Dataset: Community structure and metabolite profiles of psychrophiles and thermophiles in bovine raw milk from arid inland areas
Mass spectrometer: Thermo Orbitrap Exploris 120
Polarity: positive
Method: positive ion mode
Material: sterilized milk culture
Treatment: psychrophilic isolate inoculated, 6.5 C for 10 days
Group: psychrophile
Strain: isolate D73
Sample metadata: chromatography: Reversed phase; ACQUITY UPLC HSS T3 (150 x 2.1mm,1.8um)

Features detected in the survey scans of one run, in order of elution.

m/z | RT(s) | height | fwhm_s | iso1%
294.2429 | 372 | 6.0e4 | 2 | -
417.2411 | 372 | 5.0e4 | 1 | -
408.3526 | 372 | 6.9e4 | 11 | -
548.7290 | 372 | 6.8e4 | 2 | -
229.1993 | 372 | 6.6e4 | 2 | -
541.1216 | 372 | 6.4e4 | 10 | -
137.1076 | 372 | 5.2e4 | 3 | -
296.3315 | 372 | 4.6e4 | 2 | -
414.3956 | 372 | 1.8e5 | 3 | 34
424.3775 | 372 | 1.7e5 | 2 | -
415.3578 | 372 | 1.6e5 | 20 | -
334.2748 | 372 | 8.8e4 | 3 | -
734.5693 | 372 | 8.2e4 | 19 | -
104.1071 | 372 | 7.1e4 | 14 | -
380.3527 | 373 | 2.5e5 | 2 | 28
298.3475 | 373 | 1.5e5 | 4 | -
635.3948 | 373 | 1.1e5 | 3 | -
425.3793 | 373 | 8.6e4 | 5 | -
237.1853 | 373 | 7.9e4 | 19 | -
706.4973 | 373 | 7.4e4 | 4 | -
254.2484 | 373 | 7.3e4 | 3 | -
649.4813 | 373 | 6.4e4 | 5 | -
684.1659 | 373 | 5.8e4 | 7 | -
631.4550 | 373 | 1.4e5 | 3 | 39
529.4624 | 373 | 1.3e5 | 19 | -
526.4108 | 373 | 1.1e5 | 2 | -
119.0138 | 373 | 7.2e4 | 4 | -
367.2467 | 373 | 6.7e4 | 2 | -
129.0660 | 373 | 4.4e4 | 7 | -
309.3270 | 373 | 1.1e5 | 3 | -
801.6209 | 373 | 7.4e4 | 14 | -
211.1696 | 373 | 6.8e4 | 3 | -
676.3667 | 373 | 6.5e4 | 1 | -
705.5252 | 373 | 6.5e4 | 12 | -
354.3376 | 373 | 5.4e4 | 5 | -
445.1204 | 373 | 5.4e4 | 6 | -
437.1945 | 374 | 3.2e5 | 3 | -
385.3493 | 374 | 8.8e4 | 18 | -
457.2052 | 374 | 7.8e4 | 1 | -
700.6454 | 374 | 7.4e4 | 5 | -
556.4431 | 374 | 7.2e4 | 17 | -
664.4928 | 374 | 6.3e4 | 3 | -
589.5193 | 374 | 5.9e4 | 3 | -
748.6218 | 374 | 5.6e4 | 11 | -
226.9519 | 374 | 5.6e4 | 7 | -
305.2098 | 374 | 5.4e4 | 3 | -
299.3505 | 374 | 4.6e4 | 2 | -
251.1496 | 374 | 1.2e5 | 3 | -
296.2587 | 374 | 7.9e4 | 7 | -
159.9694 | 374 | 7.7e4 | 4 | -
132.5313 | 374 | 6.9e4 | 3 | -
335.2208 | 374 | 5.8e4 | 1 | -
233.1392 | 374 | 5.5e4 | 1 | -
771.5163 | 374 | 5.2e4 | 3 | -
310.3112 | 374 | 5.1e4 | 1 | -
318.2411 | 374 | 5.1e4 | 2 | -
165.9913 | 374 | 4.5e4 | 2 | -
269.2117 | 374 | 4.1e5 | 3 | 17
532.3561 | 374 | 2.3e5 | 17 | -
293.1364 | 374 | 1.7e5 | 3 | -
345.1311 | 374 | 8.4e4 | 3 | -
303.3051 | 374 | 8.3e4 | 11 | -
392.2551 | 374 | 8.2e4 | 2 | -
550.3811 | 374 | 8.2e4 | 7 | -
785.5883 | 374 | 7.3e4 | 10 | -
301.2167 | 374 | 7.3e4 | 3 | -
181.1226 | 374 | 7.2e4 | 6 | -
271.2272 | 374 | 6.2e4 | 6 | -
453.3354 | 374 | 5.9e4 | 2 | -
718.4491 | 374 | 5.5e4 | 3 | -
325.2380 | 374 | 3.1e5 | 3 | -
347.2197 | 374 | 2.5e5 | 3 | 24
307.2278 | 374 | 2.0e5 | 2 | 27
414.2396 | 374 | 1.0e5 | 3 | -
701.5086 | 374 | 7.5e4 | 8 | -
370.2959 | 374 | 5.6e4 | 1 | -
714.2339 | 374 | 4.9e4 | 2 | -
127.1119 | 375 | 2.5e5 | 3 | -
111.1170 | 375 | 2.1e5 | 3 | -
369.1829 | 375 | 1.5e5 | 2 | -
392.8431 | 375 | 1.1e5 | 11 | -
509.2795 | 375 | 9.6e4 | 12 | -
677.5014 | 375 | 7.9e4 | 2 | -
342.3161 | 375 | 6.5e4 | 3 | -
663.4178 | 375 | 5.4e4 | 2 | -
840.5889 | 375 | 4.6e4 | 2 | -
209.1540 | 375 | 3.4e5 | 3 | -
391.1657 | 375 | 9.1e4 | 2 | -
504.3245 | 375 | 8.1e4 | 15 | -
875.7141 | 375 | 6.7e4 | 3 | -
310.1139 | 375 | 5.3e4 | 7 | -
302.2694 | 375 | 3.0e5 | 3 | 16
328.2257 | 375 | 1.7e5 | 2 | -
430.3901 | 375 | 1.5e5 | 2 | -
112.0208 | 375 | 1.1e5 | 15 | -
351.3014 | 375 | 8.8e4 | 2 | -
438.3793 | 375 | 6.5e4 | 6 | -
294.2429 | 375 | 5.3e4 | 1 | -
690.5450 | 375 | 4.7e4 | 3 | -
446.4033 | 376 | 4.4e5 | 3 | 34
865.6530 | 376 | 1.1e5 | 4 | 77
770.5685 | 376 | 6.6e4 | 4 | -
416.3618 | 376 | 6.4e4 | 2 | -
344.3164 | 376 | 5.2e4 | 3 | -
429.3190 | 376 | 5.1e4 | 3 | -
523.4739 | 376 | 4.8e4 | 1 | -
456.4420 | 376 | 4.0e5 | 2 | 23
354.2856 | 376 | 2.6e5 | 4 | -
963.6622 | 376 | 1.0e5 | 2 | -
417.2410 | 376 | 6.8e4 | 3 | -
179.1070 | 376 | 6.3e4 | 3 | -
272.2952 | 376 | 6.3e4 | 8 | -
666.4671 | 376 | 5.8e4 | 3 | -
985.6448 | 376 | 2.0e5 | 2 | 58
359.2417 | 376 | 1.2e5 | 3 | -
482.3343 | 376 | 1.1e5 | 2 | 50
397.3193 | 376 | 9.5e4 | 3 | -
553.5112 | 376 | 8.2e4 | 11 | -
258.2432 | 376 | 7.8e4 | 3 | -
559.5180 | 376 | 7.3e4 | 10 | -
356.3529 | 377 | 4.7e5 | 3 | 24
280.2642 | 377 | 2.3e5 | 5 | -
111.0807 | 377 | 9.4e4 | 2 | -
697.2805 | 377 | 7.8e4 | 1 | -
699.2211 | 377 | 7.1e4 | 2 | -
561.4888 | 377 | 6.7e4 | 2 | -
919.7386 | 377 | 6.5e4 | 2 | -
150.0270 | 377 | 6.0e4 | 3 | -
460.2704 | 377 | 5.1e4 | 3 | -
439.1945 | 377 | 5.0e4 | 1 | -
113.0963 | 377 | 4.5e5 | 3 | -
338.3695 | 377 | 3.0e5 | 15 | -
386.3640 | 377 | 2.3e5 | 3 | -
129.0912 | 377 | 1.5e5 | 3 | -
320.2571 | 377 | 1.1e5 | 3 | -
115.0755 | 377 | 1.8e5 | 3 | -
593.3307 | 377 | 1.3e5 | 3 | -
468.4422 | 377 | 1.3e5 | 2 | -
338.3076 | 377 | 1.3e5 | 2 | -
985.3455 | 377 | 1.1e5 | 2 | 67
418.3359 | 377 | 1.1e5 | 4 | -
440.3184 | 377 | 9.7e4 | 3 | -
317.2106 | 377 | 8.8e4 | 8 | -
600.4704 | 377 | 7.2e4 | 5 | -
116.1072 | 377 | 5.7e4 | 1 | -
109.1013 | 377 | 5.2e4 | 6 | -
144.9787 | 378 | 5.2e4 | 1 | -
584.4743 | 378 | 4.9e4 | 2 | -
382.3686 | 378 | 4.0e5 | 2 | 33
392.2884 | 378 | 6.9e4 | 28 | -
468.3897 | 378 | 5.9e4 | 5 | -
226.9520 | 378 | 5.7e4 | 3 | -
380.3396 | 378 | 2.4e5 | 32 | -
197.1540 | 378 | 2.2e5 | 3 | -
447.0999 | 378 | 2.0e5 | 9 | -
647.2288 | 378 | 1.8e5 | 2 | 43
669.2099 | 378 | 8.6e4 | 2 | -
834.5223 | 378 | 6.1e4 | 1 | -
238.2171 | 378 | 5.6e4 | 5 | -
321.3158 | 378 | 4.4e5 | 14 | -
391.2461 | 378 | 2.9e5 | 3 | 23
405.1707 | 378 | 2.5e5 | 3 | 33
203.0708 | 378 | 1.3e5 | 3 | -
369.2637 | 378 | 1.0e5 | 5 | -
262.1441 | 378 | 7.7e4 | 1 | -
337.2748 | 378 | 7.1e4 | 3 | -
254.2485 | 378 | 6.0e4 | 5 | -
549.4881 | 378 | 4.5e4 | 2 | -
796.3126 | 379 | 4.1e5 | 2 | 54
715.2906 | 379 | 2.4e5 | 2 | 55
341.3517 | 379 | 1.4e5 | 11 | -
351.2535 | 379 | 1.1e5 | 4 | -
229.1435 | 379 | 9.8e4 | 1 | -
273.1125 | 379 | 6.5e4 | 2 | -
713.2748 | 379 | 6.2e4 | 4 | -
537.5361 | 379 | 6.2e4 | 1 | -
686.4782 | 379 | 5.9e4 | 6 | -
256.2358 | 379 | 5.8e4 | 2 | -
389.2332 | 379 | 5.6e4 | 4 | -
231.1244 | 379 | 5.4e4 | 3 | -
186.9814 | 379 | 5.3e4 | 3 | -
407.3321 | 379 | 4.6e4 | 3 | -
372.3479 | 379 | 3.9e5 | 3 | 24
340.2852 | 379 | 1.3e5 | 3 | -
907.5363 | 379 | 8.5e4 | 14 | -
730.5390 | 379 | 8.0e4 | 19 | -
414.3815 | 379 | 7.5e4 | 22 | -
727.4660 | 379 | 6.9e4 | 4 | -
890.6938 | 379 | 6.7e4 | 3 | -
189.0808 | 379 | 6.1e4 | 5 | -
119.0138 | 379 | 6.0e4 | 2 | -
443.3346 | 379 | 4.9e4 | 2 | -
392.3414 | 379 | 2.1e5 | 6 | -
424.3642 | 379 | 5.8e4 | 2 | -
335.2204 | 379 | 5.8e4 | 5 | -
237.2217 | 380 | 1.1e5 | 7 | -
395.4085 | 380 | 8.0e4 | 2 | -
306.2799 | 380 | 6.9e4 | 2 | -
939.7864 | 380 | 6.5e4 | 5 | -
221.9941 | 380 | 4.7e4 | 2 | -
255.2323 | 380 | 2.9e5 | 6 | -
887.4806 | 380 | 2.6e5 | 4 | -
535.7052 | 380 | 7.5e4 | 4 | -
424.4156 | 380 | 7.5e4 | 2 | -
193.1589 | 380 | 7.1e4 | 8 | -
263.2373 | 380 | 6.7e4 | 3 | -
610.1529 | 380 | 5.6e4 | 3 | -
476.3481 | 380 | 5.5e4 | 6 | -
438.2674 | 380 | 5.4e4 | 2 | -
523.4733 | 380 | 5.0e4 | 2 | -
382.4049 | 380 | 1.6e5 | 2 | -
325.2015 | 380 | 7.1e4 | 1 | -
956.6275 | 380 | 6.5e4 | 4 | -
918.7172 | 380 | 5.5e4 | 9 | -
686.4056 | 380 | 5.5e4 | 3 | -
708.4711 | 380 | 5.5e4 | 2 | -
847.5734 | 380 | 4.8e4 | 3 | -
394.4048 | 380 | 2.6e5 | 3 | -
296.3316 | 380 | 1.2e5 | 5 | -
322.3192 | 380 | 1.1e5 | 16 | -
131.5336 | 380 | 9.9e4 | 12 | -
409.2018 | 380 | 9.0e4 | 3 | -
703.5757 | 380 | 7.6e4 | 37 | -
293.2117 | 380 | 7.4e4 | 8 | -
405.2636 | 380 | 7.4e4 | 3 | -
772.5857 | 380 | 6.7e4 | 8 | -
606.4342 | 380 | 6.4e4 | 1 | -
811.6686 | 380 | 5.2e4 | 2 | -
824.6544 | 381 | 1.1e5 | 20 | -
399.8503 | 381 | 1.1e5 | 7 | -
817.6520 | 381 | 8.4e4 | 19 | -
201.9728 | 381 | 8.1e4 | 8 | -
954.5451 | 381 | 7.9e4 | 21 | -
684.6500 | 381 | 7.6e4 | 5 | -
222.1128 | 381 | 6.6e4 | 3 | -
711.5217 | 381 | 5.5e4 | 2 | -
316.2849 | 381 | 8.2e4 | 7 | -
283.2638 | 381 | 7.7e4 | 5 | -
258.2432 | 381 | 6.9e4 | 3 | -
183.0807 | 381 | 5.5e4 | 3 | -
600.4696 | 381 | 5.0e4 | 3 | -
297.2430 | 381 | 1.7e5 | 4 | -
946.7795 | 381 | 1.2e5 | 4 | -
711.2839 | 381 | 9.5e4 | 2 | -
706.3293 | 381 | 7.3e4 | 1 | -
328.3215 | 381 | 5.9e4 | 3 | -
670.6350 | 381 | 5.8e4 | 6 | -
327.0788 | 382 | 4.2e5 | 3 | -
837.2108 | 382 | 3.1e5 | 3 | 54
447.6044 | 382 | 1.7e5 | 3 | 75
191.1434 | 382 | 1.5e5 | 3 | -
769.5512 | 382 | 1.2e5 | 9 | -
102.1278 | 382 | 1.0e5 | 18 | -
291.0660 | 382 | 8.8e4 | 1 | -
385.3486 | 382 | 7.3e4 | 6 | -
651.1467 | 382 | 5.3e4 | 2 | -
101.1741 | 382 | 5.2e4 | 5 | -
563.1710 | 382 | 3.9e5 | 2 | 32
699.2233 | 382 | 3.3e5 | 2 | 57
681.2124 | 382 | 2.9e5 | 2 | 45
454.4264 | 382 | 1.0e5 | 1 | -
722.4808 | 382 | 6.1e4 | 2 | -
833.5186 | 382 | 1.1e5 | 41 | -
303.2325 | 382 | 8.6e4 | 3 | -
229.1996 | 382 | 7.4e4 | 9 | -
342.3737 | 383 | 1.2e5 | 6 | -
468.3124 | 383 | 1.1e5 | 2 | -
371.1022 | 383 | 8.0e4 | 15 | -
424.2783 | 383 | 7.1e4 | 7 | -
774.5994 | 383 | 6.2e4 | 3 | -
574.4922 | 383 | 2.4e5 | 45 | -
241.1779 | 383 | 2.3e5 | 3 | -
219.1960 | 383 | 1.6e5 | 3 | -
757.5583 | 383 | 8.0e4 | 20 | -
701.5080 | 383 | 7.9e4 | 3 | -
223.1696 | 383 | 6.6e4 | 5 | -
207.0179 | 383 | 6.6e4 | 4 | -
639.2168 | 383 | 5.9e4 | 3 | -
645.2127 | 383 | 1.3e5 | 2 | 60
662.5028 | 383 | 9.8e4 | 13 | -
708.4714 | 383 | 7.0e4 | 3 | -
411.3230 | 383 | 6.8e4 | 5 | -
671.4299 | 383 | 6.3e4 | 3 | -
622.3950 | 383 | 6.2e4 | 2 | -
251.1646 | 383 | 3.2e5 | 3 | -
340.3940 | 383 | 3.0e5 | 3 | -
397.3451 | 383 | 2.1e5 | 3 | -
443.3352 | 383 | 8.0e4 | 3 | -
706.5346 | 383 | 7.2e4 | 2 | -
199.1696 | 383 | 5.8e4 | 4 | -
374.2673 | 384 | 4.4e5 | 2 | 22
649.4813 | 384 | 8.0e4 | 3 | -
181.1590 | 384 | 5.8e4 | 4 | -
556.4208 | 384 | 1.7e5 | 2 | -
219.1383 | 384 | 1.2e5 | 3 | -
785.5892 | 384 | 1.0e5 | 5 | -
667.5113 | 384 | 1.0e5 | 27 | -
694.5296 | 384 | 1.0e5 | 25 | -
954.5436 | 384 | 9.1e4 | 2 | -
835.6688 | 384 | 8.0e4 | 7 | -
727.4001 | 384 | 6.7e4 | 6 | -
686.4782 | 384 | 6.1e4 | 2 | -
437.1943 | 384 | 5.9e4 | 3 | -
356.3894 | 384 | 1.7e5 | 3 | -
426.4314 | 384 | 1.3e5 | 2 | -
207.1383 | 384 | 9.2e4 | 2 | -
430.0898 | 384 | 9.1e4 | 17 | -
238.2170 | 384 | 8.7e4 | 5 | -
352.3216 | 384 | 8.4e4 | 7 | -
396.4206 | 384 | 7.6e4 | 3 | -
431.0865 | 384 | 7.5e4 | 2 | -
272.2952 | 384 | 6.3e4 | 5 | -
392.2883 | 384 | 6.2e4 | 4 | -
628.5004 | 384 | 5.4e4 | 2 | -
192.0845 | 385 | 1.3e5 | 4 | -
399.3601 | 385 | 1.3e5 | 5 | -
487.0925 | 385 | 9.6e4 | 4 | -
390.2986 | 385 | 8.5e4 | 11 | -
540.5362 | 385 | 8.1e4 | 2 | -
615.4905 | 385 | 7.8e4 | 3 | -
325.1419 | 385 | 7.6e4 | 2 | -
392.3151 | 385 | 6.8e4 | 2 | -
444.4568 | 385 | 6.7e4 | 2 | -
449.0994 | 385 | 5.9e4 | 4 | -
409.2016 | 385 | 1.4e5 | 3 | -
199.1808 | 385 | 1.1e5 | 43 | -
960.7950 | 385 | 9.6e4 | 3 | -
700.6459 | 385 | 7.8e4 | 8 | -
504.3248 | 385 | 7.0e4 | 3 | -
545.8407 | 385 | 6.8e4 | 2 | -
332.2594 | 385 | 2.3e5 | 2 | -
888.6869 | 385 | 1.2e5 | 1 | -
950.5741 | 385 | 7.8e4 | 5 | -
302.2692 | 385 | 6.7e4 | 1 | -
335.2585 | 385 | 6.6e4 | 4 | -
341.3052 | 385 | 6.3e4 | 6 | -
468.3855 | 385 | 2.1e5 | 3 | 41
289.1544 | 385 | 1.7e5 | 3 | -
211.1098 | 385 | 1.3e5 | 2 | -
237.6611 | 385 | 9.9e4 | 10 | -
230.2482 | 385 | 7.9e4 | 7 | -
455.3529 | 386 | 1.5e5 | 3 | -
350.3423 | 386 | 1.1e5 | 10 | -
231.1245 | 386 | 8.1e4 | 3 | -
251.2009 | 386 | 8.1e4 | 7 | -
961.7990 | 386 | 7.9e4 | 3 | -
627.2022 | 386 | 2.9e5 | 2 | 50
394.4049 | 386 | 2.0e5 | 2 | -
437.3423 | 386 | 1.8e5 | 3 | -
878.7012 | 386 | 9.4e4 | 15 | -
363.1963 | 386 | 8.2e4 | 4 | -
140.0684 | 386 | 7.3e4 | 4 | -
296.2589 | 386 | 3.3e5 | 5 | -
330.0986 | 386 | 2.5e5 | 2 | -
363.3741 | 386 | 2.4e5 | 3 | -
319.2255 | 386 | 1.3e5 | 5 | -
269.2116 | 386 | 1.2e5 | 3 | -
476.3469 | 386 | 7.0e4 | 4 | -
303.2326 | 387 | 9.2e4 | 3 | -
584.4749 | 387 | 6.5e4 | 3 | -
222.0985 | 387 | 4.1e5 | 3 | -
329.1026 | 387 | 7.6e4 | 2 | -
321.2417 | 387 | 7.2e4 | 3 | -
750.0123 | 387 | 7.6e4 | 3 | -
429.3191 | 387 | 6.9e4 | 3 | -
600.4689 | 387 | 6.8e4 | 4 | -
129.0660 | 387 | 5.8e4 | 2 | -
318.2410 | 387 | 2.7e5 | 5 | -
385.8353 | 387 | 1.2e5 | 26 | -
919.7355 | 387 | 8.8e4 | 5 | -
258.2797 | 387 | 7.9e4 | 2 | -
749.6236 | 387 | 6.9e4 | 9 | -
143.0817 | 387 | 6.6e4 | 3 | -
342.3006 | 387 | 6.2e4 | 2 | -
325.3219 | 388 | 3.0e5 | 5 | -
463.2678 | 388 | 1.2e5 | 1 | -
619.3464 | 388 | 8.2e4 | 2 | -
302.2697 | 388 | 7.9e4 | 2 | -
410.3186 | 388 | 2.4e5 | 14 | -
792.3658 | 388 | 1.3e5 | 3 | -
223.1695 | 388 | 9.3e4 | 3 | -
354.4101 | 388 | 7.4e4 | 4 | -
286.3110 | 388 | 3.9e5 | 13 | -
282.1131 | 388 | 1.8e5 | 3 | -
798.3225 | 388 | 1.4e5 | 1 | -
211.1696 | 388 | 9.8e4 | 8 | -
750.5137 | 388 | 9.0e4 | 4 | -
797.3224 | 389 | 1.2e5 | 3 | -
374.2674 | 389 | 6.7e4 | 2 | -
408.4207 | 389 | 3.8e5 | 3 | 29
865.5924 | 389 | 3.1e5 | 2 | 51
368.2591 | 389 | 2.7e5 | 3 | -
369.2626 | 389 | 1.3e5 | 4 | -
392.8432 | 389 | 1.1e5 | 5 | -
907.5358 | 389 | 1.0e5 | 6 | -
677.5016 | 389 | 9.2e4 | 4 | -
914.7802 | 389 | 8.7e4 | 2 | -
427.3581 | 389 | 8.0e4 | 6 | -
721.5104 | 389 | 7.4e4 | 2 | -
647.4600 | 389 | 7.3e4 | 2 | -
